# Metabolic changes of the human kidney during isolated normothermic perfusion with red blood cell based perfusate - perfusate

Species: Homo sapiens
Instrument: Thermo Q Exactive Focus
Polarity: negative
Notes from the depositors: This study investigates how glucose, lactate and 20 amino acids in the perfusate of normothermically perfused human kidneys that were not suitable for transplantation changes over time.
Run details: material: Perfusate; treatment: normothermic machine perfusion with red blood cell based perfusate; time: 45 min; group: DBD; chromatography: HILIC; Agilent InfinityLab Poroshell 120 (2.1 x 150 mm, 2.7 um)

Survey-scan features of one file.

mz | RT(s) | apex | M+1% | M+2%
158.952 | 1161 | 8.2e4 | - | -
289.075 | 1161 | 2.2e5 | - | -
424.077 | 1162 | 4.0e4 | - | -
286.916 | 1162 | 3.7e4 | - | -
270.062 | 1163 | 4.8e4 | - | -
273.883 | 1164 | 2.1e5 | - | -
270.888 | 1164 | 5.8e4 | - | -
78.959 | 1164 | 3.7e4 | - | -
167.057 | 1164 | 1.7e5 | - | -
76.970 | 1164 | 1.0e5 | - | -
174.899 | 1164 | 4.9e4 | - | -
119.001 | 1165 | 4.7e4 | - | -
436.059 | 1166 | 1.1e5 | - | -
76.970 | 1166 | 1.0e5 | - | -
125.900 | 1166 | 3.6e4 | - | -
290.107 | 1167 | 4.7e4 | - | -
125.900 | 1169 | 3.9e4 | - | -
289.104 | 1169 | 2.8e5 | - | -
348.934 | 1169 | 4.8e4 | - | -
96.977 | 1171 | 1.4e5 | - | -
76.970 | 1171 | 1.1e5 | - | -
76.970 | 1172 | 1.1e5 | - | -
125.900 | 1175 | 3.8e4 | - | -
76.970 | 1176 | 1.1e5 | - | -
118.999 | 1178 | 3.8e4 | - | -
119.070 | 1178 | 4.5e4 | - | -
186.077 | 1179 | 9.3e4 | - | -
119.000 | 1180 | 4.3e4 | - | -
168.050 | 1180 | 1.4e5 | - | -
125.900 | 1181 | 3.8e4 | - | -
248.988 | 1182 | 3.8e4 | - | -
125.900 | 1183 | 3.8e4 | - | -
232.979 | 1185 | 1.5e5 | - | -
615.174 | 1185 | 7.2e4 | - | -
96.977 | 1186 | 1.4e5 | - | -
187.072 | 1188 | 3.9e4 | - | -
76.970 | 1189 | 1.2e5 | - | -
125.900 | 1189 | 3.6e4 | - | -
272.063 | 1189 | 1.1e5 | - | -
220.971 | 1190 | 6.0e4 | - | -
368.081 | 1191 | 1.2e5 | - | -
292.114 | 1191 | 3.9e4 | - | -
125.900 | 1192 | 4.0e4 | - | -
96.977 | 1194 | 1.4e5 | - | -
117.004 | 1195 | 1.6e5 | - | -
119.070 | 1195 | 4.2e4 | - | -
96.977 | 1196 | 1.2e5 | - | -
229.119 | 1197 | 7.2e4 | - | -
248.988 | 1198 | 3.6e4 | - | -
119.001 | 1198 | 4.0e4 | - | -
76.970 | 1199 | 1.3e5 | - | -
125.900 | 1199 | 4.9e4 | - | -
147.946 | 1201 | 4.4e4 | - | -
96.977 | 1201 | 1.4e5 | - | -
556.155 | 1201 | 6.1e4 | - | -
119.000 | 1202 | 4.3e4 | - | -
140.986 | 1204 | 6.1e4 | - | -
236.953 | 1205 | 1.0e5 | - | -
76.970 | 1206 | 1.3e5 | - | -
154.947 | 1207 | 1.2e5 | - | -
151.026 | 1207 | 1.2e5 | - | -
119.069 | 1207 | 4.0e4 | - | -
96.977 | 1207 | 1.4e5 | - | -
313.930 | 1207 | 5.3e4 | - | -
557.150 | 1207 | 3.8e4 | - | -
249.986 | 1207 | 3.5e4 | - | -
125.900 | 1208 | 4.3e4 | - | -
232.924 | 1208 | 3.6e4 | - | -
153.992 | 1208 | 3.9e4 | - | -
125.900 | 1208 | 3.7e4 | - | -
119.070 | 1209 | 3.8e4 | - | -
125.900 | 1212 | 3.7e4 | - | -
214.022 | 1212 | 3.6e4 | - | -
119.000 | 1212 | 3.7e4 | - | -
96.977 | 1212 | 1.5e5 | - | -
157.976 | 1212 | 4.8e4 | - | -
237.949 | 1213 | 1.1e5 | - | -
119.070 | 1214 | 4.0e4 | - | -
304.078 | 1214 | 4.8e4 | - | -
140.986 | 1217 | 4.7e4 | - | -
96.985 | 1219 | 4.1e4 | - | -
555.153 | 1220 | 2.0e5 | - | -
364.055 | 1220 | 8.1e4 | - | -
96.977 | 1220 | 1.5e5 | - | -
125.900 | 1220 | 3.6e4 | - | -
76.970 | 1221 | 1.5e5 | - | -
119.069 | 1221 | 3.5e4 | - | -
208.934 | 1222 | 2.3e5 | - | -
96.977 | 1222 | 1.4e5 | - | -
119.001 | 1222 | 3.4e4 | - | -
173.957 | 1225 | 1.1e5 | - | -
244.961 | 1225 | 7.4e4 | - | -
577.135 | 1227 | 3.6e4 | - | -
125.900 | 1228 | 3.6e4 | - | -
96.977 | 1230 | 1.5e5 | - | -
125.900 | 1233 | 3.4e4 | - | -
210.931 | 1233 | 1.1e5 | - | -
96.977 | 1234 | 1.4e5 | - | -
125.900 | 1236 | 3.7e4 | - | -
96.977 | 1239 | 1.5e5 | - | -
96.977 | 1242 | 1.6e5 | - | -
140.986 | 1242 | 5.0e4 | - | -
125.900 | 1242 | 4.0e4 | - | -
162.893 | 1244 | 3.9e4 | - | -
95.980 | 1245 | 2.4e5 | - | -
96.977 | 1245 | 1.5e5 | - | -
96.977 | 1247 | 1.5e5 | - | -
125.900 | 1247 | 3.5e4 | - | -
125.900 | 1249 | 3.7e4 | - | -
96.977 | 1251 | 1.4e5 | - | -
144.975 | 1253 | 7.6e4 | - | -
96.977 | 1255 | 1.5e5 | - | -
125.900 | 1257 | 3.4e4 | - | -
96.977 | 1259 | 1.5e5 | - | -
76.970 | 1259 | 1.4e5 | - | -
143.915 | 1259 | 9.5e4 | - | -
125.900 | 1261 | 3.5e4 | - | -
96.977 | 1261 | 1.4e5 | - | -
96.977 | 1263 | 1.4e5 | - | -
238.870 | 1264 | 3.6e4 | - | -
240.870 | 1265 | 5.0e4 | - | -
96.977 | 1266 | 1.4e5 | - | -
96.977 | 1269 | 1.4e5 | - | -
125.900 | 1270 | 3.9e4 | - | -
96.977 | 1272 | 1.4e5 | - | -
96.977 | 1277 | 1.4e5 | - | -
370.060 | 1281 | 1.5e5 | - | -
96.977 | 1282 | 1.4e5 | - | -
96.977 | 1286 | 1.4e5 | - | -
324.051 | 1288 | 6.3e4 | - | -
316.889 | 1289 | 6.2e4 | - | -
308.060 | 1290 | 1.1e5 | - | -
96.977 | 1292 | 1.4e5 | - | -
141.011 | 1296 | 3.7e4 | - | -
118.927 | 1298 | 9.0e4 | - | -
125.900 | 1300 | 3.8e4 | - | -
96.977 | 1301 | 1.4e5 | - | -
96.977 | 1303 | 1.4e5 | - | -
125.900 | 1312 | 3.6e4 | - | -
468.029 | 1313 | 5.6e4 | - | -
336.898 | 1314 | 6.1e4 | - | -
174.956 | 1317 | 4.3e4 | - | -
174.956 | 1318 | 5.1e4 | - | -
96.977 | 1319 | 1.3e5 | - | -
169.834 | 1322 | 6.8e4 | - | -
118.004 | 1326 | 3.9e4 | - | -
98.967 | 1327 | 7.0e4 | - | -
96.977 | 1327 | 1.3e5 | - | -
176.983 | 1328 | 8.5e4 | - | -
322.055 | 1331 | 1.6e5 | - | -
96.977 | 1331 | 1.2e5 | - | -
404.014 | 1335 | 6.5e4 | - | -
96.977 | 1335 | 1.3e5 | - | -
269.248 | 1335 | 6.8e4 | - | -
188.965 | 1335 | 3.7e4 | - | -
148.096 | 1340 | 8.1e4 | - | -
141.923 | 1340 | 6.3e4 | - | -
111.020 | 1341 | 9.6e4 | - | -
248.080 | 1341 | 4.4e4 | - | -
160.954 | 1345 | 7.2e4 | - | -
172.088 | 1345 | 9.1e4 | - | -
319.152 | 1348 | 3.8e4 | - | -
83.033 | 1350 | 1.1e5 | - | -
125.900 | 1350 | 3.4e4 | - | -
349.073 | 1351 | 1.8e5 | - | -
123.988 | 1351 | 7.1e4 | - | -
150.075 | 1351 | 3.7e4 | - | -
187.107 | 1352 | 1.9e5 | - | -
253.217 | 1352 | 1.2e5 | - | -
158.939 | 1352 | 1.1e5 | - | -
85.999 | 1352 | 1.0e5 | - | -
81.046 | 1352 | 1.0e5 | - | -
171.831 | 1352 | 3.8e4 | - | -
293.176 | 1352 | 3.6e4 | - | -
199.170 | 1352 | 7.8e4 | - | -
164.091 | 1352 | 4.0e4 | - | -
198.954 | 1354 | 7.0e4 | - | -
114.934 | 1356 | 1.3e5 | - | -
241.217 | 1356 | 1.2e5 | - | -
217.853 | 1356 | 1.0e5 | - | -
257.239 | 1356 | 4.1e4 | - | -
371.054 | 1356 | 3.6e4 | - | -
248.973 | 1357 | 2.2e5 | - | -
178.963 | 1357 | 3.8e4 | - | -
192.077 | 1358 | 3.7e4 | - | -
205.159 | 1361 | 1.8e5 | - | -
135.093 | 1361 | 9.4e4 | - | -
394.867 | 1361 | 3.7e4 | - | -
116.010 | 1362 | 5.1e4 | - | -
281.248 | 1363 | 1.6e5 | - | -
161.108 | 1363 | 8.7e4 | - | -
151.051 | 1363 | 1.6e5 | - | -
194.093 | 1363 | 4.1e4 | - | -
183.097 | 1364 | 7.1e4 | - | -
282.252 | 1365 | 3.4e4 | - | -
129.092 | 1366 | 6.9e4 | - | -
298.913 | 1366 | 3.7e4 | - | -
134.973 | 1367 | 9.1e4 | - | -
158.956 | 1367 | 7.4e4 | - | -
214.047 | 1367 | 3.8e4 | - | -
